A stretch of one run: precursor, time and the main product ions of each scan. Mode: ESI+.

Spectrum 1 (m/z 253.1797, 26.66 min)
m=95.0041 h=344 | m=104.9746 h=1000 | m=109.0635 h=420 | m=110.0680 h=555 | m=123.1149 h=352 | m=141.0105 h=586 | m=161.0199 h=339 | m=179.0962 h=688 | m=192.9532 h=334 | m=221.0437 h=811.

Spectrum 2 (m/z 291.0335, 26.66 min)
m=132.0450 h=41 | m=160.9169 h=67 | m=170.9253 h=48 | m=215.0167 h=41 | m=231.0312 h=72 | m=244.9939 h=50 | m=259.1859 h=46 | m=271.0056 h=262 | m=273.1832 h=57 | m=289.0171 h=1000.

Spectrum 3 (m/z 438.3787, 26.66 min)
m=56.8946 h=126 | m=70.9508 h=411 | m=85.0208 h=117 | m=88.9701 h=1000 | m=97.1002 h=120 | m=116.1442 h=101 | m=133.1552 h=529 | m=165.0194 h=127 | m=177.0328 h=153 | m=420.2804 h=95.

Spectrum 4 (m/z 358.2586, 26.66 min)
m=70.0631 h=58 | m=74.0716 h=112 | m=82.9776 h=123 | m=100.0053 h=1000 | m=194.9429 h=76 | m=196.9831 h=62 | m=215.1529 h=57 | m=241.1541 h=94 | m=263.2004 h=63 | m=326.0799 h=90.

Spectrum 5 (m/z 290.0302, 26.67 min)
m=270.0434 h=362 | m=287.9709 h=1000.

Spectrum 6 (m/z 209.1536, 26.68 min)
m=92.9891 h=301 | m=95.0682 h=313 | m=107.0108 h=1000 | m=109.0495 h=388 | m=121.0515 h=920 | m=135.0925 h=663 | m=148.9492 h=541 | m=153.0323 h=404 | m=163.1052 h=307 | m=193.9987 h=410.

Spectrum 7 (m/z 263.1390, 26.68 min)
m=69.9150 h=132 | m=115.9761 h=623 | m=119.9116 h=1000.

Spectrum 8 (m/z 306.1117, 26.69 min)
m=59.9276 h=83 | m=106.9971 h=161 | m=112.9792 h=69 | m=123.0213 h=309 | m=171.0240 h=94 | m=173.9532 h=52 | m=188.9555 h=284 | m=203.0143 h=1000 | m=218.9525 h=198 | m=262.1285 h=165.

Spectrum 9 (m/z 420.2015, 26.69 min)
m=68.8956 h=61 | m=80.9882 h=40 | m=111.0860 h=49 | m=119.0300 h=1000 | m=129.0711 h=90 | m=136.9127 h=86 | m=171.1456 h=54 | m=265.0099 h=130 | m=283.0128 h=145.

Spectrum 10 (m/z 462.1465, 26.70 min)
m=72.9368 h=105 | m=91.0638 h=138 | m=148.9559 h=165 | m=166.8069 h=162 | m=225.1046 h=120 | m=324.9709 h=63 | m=340.9378 h=358 | m=358.9167 h=1000 | m=361.8387 h=70 | m=429.0905 h=60.

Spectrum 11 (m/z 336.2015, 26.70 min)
m=68.9579 h=437 | m=84.9924 h=314 | m=96.9074 h=649 | m=98.9873 h=550 | m=244.0506 h=320 | m=245.0898 h=335 | m=276.0819 h=508 | m=292.2116 h=504 | m=304.1624 h=1000 | m=318.1555 h=374.

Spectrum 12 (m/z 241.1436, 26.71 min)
m=101.0331 h=423 | m=107.0944 h=167 | m=109.0465 h=130 | m=111.0910 h=133 | m=123.0773 h=161 | m=125.0740 h=355 | m=138.9826 h=1000 | m=157.0278 h=120 | m=176.9937 h=124 | m=195.0476 h=337.

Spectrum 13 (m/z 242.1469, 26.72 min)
m=101.0292 h=247 | m=102.0345 h=123 | m=124.9715 h=151 | m=126.0034 h=241 | m=138.8941 h=333 | m=140.0598 h=525 | m=142.0229 h=1000 | m=184.1855 h=269 | m=186.1408 h=633 | m=196.0266 h=469.

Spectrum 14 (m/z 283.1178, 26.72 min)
m=109.0859 h=224 | m=118.8832 h=1000 | m=121.0488 h=208 | m=135.0619 h=163 | m=163.1060 h=223 | m=176.9728 h=171 | m=191.0448 h=170 | m=219.0262 h=267 | m=236.9437 h=183 | m=251.0567 h=189.

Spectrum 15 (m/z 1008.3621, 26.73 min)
m=85.0214 h=409 | m=103.9918 h=41 | m=126.9282 h=240 | m=144.8613 h=1000 | m=162.9455 h=422 | m=170.8964 h=70 | m=225.8926 h=45 | m=235.1063 h=149 | m=289.1943 h=42.

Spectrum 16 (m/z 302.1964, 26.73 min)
m=97.0737 h=336 | m=98.9711 h=1000 | m=109.0590 h=151 | m=113.0469 h=216 | m=115.0338 h=136 | m=121.0424 h=227 | m=122.9352 h=208 | m=149.0260 h=149 | m=209.2492 h=126 | m=269.9507 h=127.

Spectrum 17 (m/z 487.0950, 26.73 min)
m=119.1033 h=192 | m=132.0761 h=188 | m=139.8490 h=640 | m=167.9267 h=645 | m=169.0202 h=243 | m=185.1537 h=208 | m=198.0477 h=281 | m=214.9881 h=819 | m=242.9992 h=1000 | m=281.1566 h=224.

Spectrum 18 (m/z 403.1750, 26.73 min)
m=74.0470 h=66 | m=84.0657 h=132 | m=113.0684 h=110 | m=118.9926 h=1000 | m=128.9625 h=338 | m=156.8849 h=153 | m=175.1105 h=97 | m=184.9389 h=199 | m=371.0894 h=72 | m=385.0243 h=61.

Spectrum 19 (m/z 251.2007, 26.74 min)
m=94.9983 h=804 | m=105.0683 h=1000 | m=121.0349 h=269 | m=122.9748 h=440 | m=149.1087 h=307 | m=159.0947 h=310 | m=191.2345 h=378 | m=205.0667 h=255 | m=219.0408 h=553 | m=233.0956 h=311.

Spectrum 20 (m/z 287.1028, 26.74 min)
m=109.0431 h=127 | m=143.0130 h=323 | m=182.9858 h=203 | m=185.0294 h=476 | m=195.1404 h=144 | m=208.0254 h=559 | m=210.0507 h=160 | m=223.0141 h=981 | m=228.9212 h=1000 | m=269.0558 h=131.

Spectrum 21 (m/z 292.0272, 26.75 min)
m=99.0984 h=50 | m=109.0596 h=82 | m=146.9396 h=41 | m=159.9546 h=43 | m=168.1239 h=50 | m=271.9693 h=327 | m=289.9857 h=1000.

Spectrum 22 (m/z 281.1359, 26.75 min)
m=108.9633 h=87 | m=122.9993 h=118 | m=133.9858 h=215 | m=188.9723 h=139 | m=216.9499 h=122 | m=220.9053 h=153 | m=235.0647 h=1000 | m=245.1001 h=113 | m=249.1383 h=225 | m=263.1153 h=218.

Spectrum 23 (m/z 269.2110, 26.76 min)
m=81.0373 h=878 | m=84.8947 h=1000 | m=95.1150 h=913 | m=107.0369 h=690 | m=108.9960 h=775 | m=121.0954 h=690 | m=133.0312 h=959 | m=135.0868 h=730 | m=153.0251 h=689 | m=222.9703 h=739.

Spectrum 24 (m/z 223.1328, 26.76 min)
m=107.0425 h=210 | m=119.0266 h=258 | m=120.0253 h=605 | m=120.9905 h=196 | m=123.0661 h=201 | m=145.0714 h=135 | m=148.9709 h=1000 | m=162.9917 h=318 | m=191.0913 h=188 | m=209.0220 h=158.

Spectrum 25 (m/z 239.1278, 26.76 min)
m=94.9952 h=311 | m=118.9931 h=316 | m=122.9886 h=1000 | m=133.0108 h=312 | m=135.0052 h=403 | m=161.1281 h=292 | m=175.0405 h=312 | m=178.9518 h=318 | m=192.9989 h=379 | m=207.0256 h=438.

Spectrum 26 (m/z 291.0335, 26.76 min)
m=69.0283 h=59 | m=202.9883 h=53 | m=230.9546 h=46 | m=250.9891 h=49 | m=259.0267 h=61 | m=270.8962 h=325 | m=273.0535 h=105 | m=288.9943 h=1000.

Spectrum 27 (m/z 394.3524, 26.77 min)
m=56.9082 h=305 | m=70.9746 h=302 | m=86.9814 h=191 | m=89.0944 h=1000 | m=133.0804 h=686 | m=151.0420 h=130 | m=195.1129 h=332 | m=269.1468 h=96 | m=273.1742 h=96 | m=319.0200 h=125.

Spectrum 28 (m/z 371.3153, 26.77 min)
m=71.0401 h=254 | m=100.0902 h=383 | m=101.0736 h=421 | m=111.1262 h=962 | m=128.8416 h=1000 | m=146.8560 h=728 | m=268.1889 h=332 | m=285.0591 h=211 | m=339.0536 h=186 | m=352.9655 h=330.

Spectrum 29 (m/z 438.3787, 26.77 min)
m=70.9470 h=127 | m=84.9151 h=461 | m=88.8942 h=1000 | m=107.0664 h=107 | m=133.0748 h=433 | m=195.0703 h=114 | m=357.0928 h=158 | m=374.0385 h=122 | m=378.0859 h=116 | m=406.2182 h=110.

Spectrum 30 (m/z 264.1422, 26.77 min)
m=69.9523 h=180 | m=116.0109 h=667 | m=116.9984 h=287 | m=119.9757 h=717 | m=121.0145 h=1000 | m=137.8351 h=62 | m=199.9142 h=43 | m=203.9711 h=125 | m=218.0630 h=91 | m=232.0588 h=151.

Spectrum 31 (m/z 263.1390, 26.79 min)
m=69.9737 h=150 | m=115.9967 h=600 | m=119.9908 h=1000.

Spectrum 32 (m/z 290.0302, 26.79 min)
m=269.9927 h=301 | m=288.0906 h=1000.

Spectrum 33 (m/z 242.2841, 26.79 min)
m=101.0298 h=84 | m=124.0988 h=70 | m=126.0703 h=72 | m=139.0345 h=129 | m=139.9364 h=281 | m=142.0867 h=1000 | m=184.1774 h=231 | m=186.1470 h=665 | m=196.0725 h=198 | m=224.0869 h=76.

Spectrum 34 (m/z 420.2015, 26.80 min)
m=110.9070 h=40 | m=118.9347 h=1000 | m=128.9613 h=96 | m=137.0615 h=99 | m=171.1216 h=47 | m=264.9990 h=111 | m=283.0316 h=185.

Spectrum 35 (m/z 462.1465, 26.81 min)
m=72.9476 h=134 | m=90.9272 h=125 | m=148.9014 h=201 | m=166.9374 h=112 | m=224.9973 h=144 | m=325.0029 h=82 | m=340.9489 h=503 | m=358.3001 h=90 | m=358.9597 h=1000 | m=429.1967 h=58.

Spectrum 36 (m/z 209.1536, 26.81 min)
m=93.0913 h=433 | m=107.0335 h=1000 | m=109.1106 h=661 | m=121.0318 h=737 | m=131.0193 h=489 | m=135.0516 h=813 | m=148.9786 h=750 | m=151.0963 h=392 | m=163.0853 h=710 | m=191.1030 h=376.

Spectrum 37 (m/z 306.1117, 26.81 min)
m=59.9443 h=104 | m=97.0392 h=127 | m=107.0266 h=138 | m=112.9834 h=156 | m=123.0587 h=249 | m=188.9528 h=240 | m=202.9970 h=1000 | m=219.1145 h=223 | m=262.0160 h=242 | m=274.0441 h=135.

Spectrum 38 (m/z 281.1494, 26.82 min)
m=121.0908 h=158 | m=123.0626 h=173 | m=133.9761 h=158 | m=135.0165 h=132 | m=189.1195 h=120 | m=204.9093 h=117 | m=221.1738 h=140 | m=235.0083 h=1000 | m=249.0836 h=388 | m=263.0605 h=193.

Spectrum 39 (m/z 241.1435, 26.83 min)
m=101.0356 h=430 | m=106.9451 h=211 | m=109.0290 h=175 | m=111.0486 h=161 | m=120.9790 h=157 | m=123.0572 h=228 | m=125.0406 h=354 | m=138.9346 h=1000 | m=162.9445 h=148 | m=195.0484 h=347.

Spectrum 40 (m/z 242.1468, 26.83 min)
m=100.1145 h=96 | m=101.0643 h=61 | m=130.1258 h=57 | m=139.0281 h=92 | m=139.9757 h=142 | m=142.0370 h=1000 | m=178.1201 h=59 | m=184.0770 h=254 | m=186.2044 h=550 | m=195.9906 h=190.

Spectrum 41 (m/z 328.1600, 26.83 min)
m=58.9306 h=106 | m=86.9445 h=97 | m=102.9295 h=1000 | m=146.9092 h=81 | m=162.9906 h=73 | m=296.1247 h=56 | m=310.2181 h=43.

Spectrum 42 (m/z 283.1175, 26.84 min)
m=104.9538 h=163 | m=110.9698 h=156 | m=118.9980 h=1000 | m=122.9955 h=195 | m=135.1241 h=156 | m=148.9861 h=191 | m=191.0137 h=155 | m=218.9924 h=289 | m=233.1596 h=187 | m=283.1181 h=592.

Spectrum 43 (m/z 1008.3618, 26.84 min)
m=96.9370 h=103 | m=98.8814 h=64 | m=108.9362 h=69 | m=126.9937 h=116 | m=144.9021 h=1000 | m=152.0841 h=58 | m=162.9973 h=217 | m=268.1335 h=109 | m=329.9882 h=90 | m=515.1505 h=79.

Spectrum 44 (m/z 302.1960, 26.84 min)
m=80.9766 h=339 | m=96.9949 h=720 | m=98.9236 h=1000 | m=121.0629 h=363 | m=123.0336 h=347 | m=163.2081 h=319 | m=207.1969 h=436 | m=209.0660 h=713 | m=231.1542 h=358 | m=270.1625 h=392.

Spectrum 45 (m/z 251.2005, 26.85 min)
m=95.1060 h=776 | m=104.9473 h=719 | m=109.0712 h=431 | m=121.0386 h=454 | m=139.0125 h=1000 | m=144.9930 h=433 | m=148.9281 h=491 | m=191.0386 h=424 | m=205.0711 h=405 | m=219.0534 h=715.

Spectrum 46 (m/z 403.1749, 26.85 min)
m=68.9776 h=41 | m=118.9920 h=1000 | m=128.9046 h=260 | m=136.9627 h=78 | m=156.9429 h=57 | m=184.9881 h=89 | m=371.0362 h=46.

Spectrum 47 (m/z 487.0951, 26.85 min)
m=108.9912 h=191 | m=139.9331 h=1000 | m=141.9941 h=166 | m=168.0156 h=272 | m=168.9839 h=193 | m=197.0554 h=244 | m=215.0062 h=639 | m=243.0751 h=897 | m=262.9900 h=396 | m=323.9401 h=188.

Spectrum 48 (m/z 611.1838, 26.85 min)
m=73.0093 h=184 | m=148.8851 h=178 | m=221.1242 h=424 | m=285.0906 h=919 | m=286.0088 h=648 | m=298.9123 h=419 | m=300.0888 h=387 | m=354.9359 h=1000 | m=356.0481 h=815 | m=420.0297 h=229.

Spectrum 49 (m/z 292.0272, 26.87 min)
m=108.9770 h=108 | m=168.0732 h=53 | m=271.8934 h=325 | m=290.0564 h=1000.

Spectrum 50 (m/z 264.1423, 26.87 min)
m=69.9271 h=158 | m=70.9078 h=74 | m=115.9987 h=598 | m=117.0296 h=419 | m=120.0185 h=898 | m=120.9809 h=1000 | m=204.0742 h=60 | m=232.0847 h=81 | m=246.1293 h=76.

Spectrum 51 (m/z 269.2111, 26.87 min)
m=56.9155 h=937 | m=66.9358 h=605 | m=80.9509 h=623 | m=84.8978 h=1000 | m=94.9943 h=684 | m=97.0125 h=597 | m=109.0862 h=552 | m=121.1168 h=557 | m=133.0460 h=702 | m=223.0217 h=745.

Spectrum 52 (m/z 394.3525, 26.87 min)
m=72.8975 h=104 | m=84.9932 h=333 | m=88.9167 h=1000 | m=111.0780 h=102 | m=113.9185 h=74 | m=116.0134 h=106 | m=133.0271 h=429 | m=151.0206 h=111 | m=176.9879 h=99 | m=195.1283 h=337.

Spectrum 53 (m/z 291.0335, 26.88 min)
m=107.0636 h=44 | m=123.0516 h=44 | m=160.9128 h=49 | m=213.0554 h=43 | m=227.0681 h=42 | m=231.0086 h=67 | m=259.0410 h=52 | m=270.9540 h=338 | m=273.1745 h=51 | m=288.9839 h=1000.

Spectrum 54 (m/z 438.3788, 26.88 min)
m=56.9084 h=204 | m=70.9308 h=209 | m=84.9738 h=118 | m=89.0406 h=888 | m=113.1019 h=151 | m=132.9649 h=1000 | m=150.9060 h=114 | m=276.0180 h=159 | m=281.0901 h=114 | m=360.3146 h=117.

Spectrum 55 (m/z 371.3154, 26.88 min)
m=100.9773 h=773 | m=107.0826 h=198 | m=111.0475 h=800 | m=128.9254 h=1000 | m=143.1322 h=160 | m=146.8726 h=487 | m=268.1962 h=314 | m=285.0589 h=249 | m=306.9965 h=221 | m=339.1097 h=223.

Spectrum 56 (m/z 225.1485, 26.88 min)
m=80.9676 h=641 | m=107.0395 h=617 | m=109.0704 h=871 | m=119.0217 h=641 | m=122.9581 h=1000 | m=147.0731 h=642 | m=149.0491 h=679 | m=165.0076 h=737 | m=178.9718 h=652 | m=207.0091 h=835.

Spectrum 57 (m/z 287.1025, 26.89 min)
m=97.0082 h=113 | m=182.9594 h=213 | m=185.0797 h=347 | m=195.0185 h=221 | m=208.0163 h=358 | m=223.0275 h=831 | m=227.0494 h=123 | m=229.0079 h=1000 | m=240.9935 h=123 | m=269.1963 h=196.

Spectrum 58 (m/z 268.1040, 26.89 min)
m=135.1576 h=59 | m=136.0618 h=271 | m=151.9312 h=1000 | m=236.0362 h=54.

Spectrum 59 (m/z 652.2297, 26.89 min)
m=96.9712 h=400 | m=114.8979 h=187 | m=134.9718 h=512 | m=140.9619 h=130 | m=153.1002 h=1000 | m=255.2450 h=189 | m=299.3742 h=123 | m=358.0278 h=138 | m=359.1183 h=162 | m=545.3582 h=117.

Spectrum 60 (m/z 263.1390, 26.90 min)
m=69.9776 h=152 | m=116.0348 h=598 | m=120.0270 h=1000.

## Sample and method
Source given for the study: grassland soil
Instrument: Orbitrap Fusion
Study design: Water extract of grassland soil from a prairie biological station was analysed by LC-MS as a tutorial dataset.
Preparation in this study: Soil extracted with water; analysed by LC-MS on an Orbitrap Fusion.
Sample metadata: setting: prairie grassland; extract: water; material: soil; method: Orbitrap Fusion
Project: Konza Prairie soil LCMS analysis
Repository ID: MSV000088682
